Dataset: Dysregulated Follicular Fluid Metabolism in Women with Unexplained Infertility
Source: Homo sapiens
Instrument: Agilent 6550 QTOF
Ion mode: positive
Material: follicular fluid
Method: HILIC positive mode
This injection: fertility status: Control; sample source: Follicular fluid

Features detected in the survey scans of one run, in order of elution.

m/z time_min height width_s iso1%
214.1180 0.35 1.1e3 37 -
160.1309 0.44 1.2e3 37 -
341.2226 0.44 1.1e3 33 -
311.2528 0.51 1.1e3 37 -
381.1992 0.60 1.3e3 37 -
276.1027 0.75 3.1e3 37 -
388.7077 0.75 1.1e3 42 -
412.2567 0.81 1.2e3 37 -
879.7316 1.01 7.5e3 20 -
496.4158 1.07 8.5e3 15 -
424.3590 1.07 8.5e3 11 -
644.4870 1.07 8.1e3 14 -
702.5279 1.07 7.5e3 15 -
584.4666 1.07 7.4e3 9 -
257.1986 1.07 6.6e3 20 -
688.5136 1.07 6.5e3 9 -
452.3894 1.07 6.1e3 13 -
628.4932 1.07 5.5e3 9 -
319.1635 1.15 6.2e3 30 -
344.3123 1.15 6.1e3 8 -
277.1052 1.15 5.9e3 17 -
294.2426 1.15 5.4e3 32 -
311.2014 1.15 4.8e3 14 -
147.0998 1.20 8.3e3 14 -
349.1798 1.20 8.1e3 15 -
106.0848 1.20 8.0e3 23 -
333.1837 1.20 6.8e3 14 -
320.1609 1.20 6.7e3 53 -
302.1935 1.20 6.4e3 14 -
393.2076 1.20 5.8e3 15 -
732.5420 1.20 5.6e3 23 -
211.1521 1.20 5.4e3 27 -
297.1880 1.20 4.7e3 12 -
270.1889 1.20 4.4e3 15 -
254.1624 1.20 4.1e3 23 -
297.1445 1.24 8.4e3 50 -
176.1257 1.24 8.2e3 23 -
229.1392 1.24 6.6e3 16 -
746.5579 1.24 6.1e3 27 -
902.8043 1.24 6.1e3 26 -
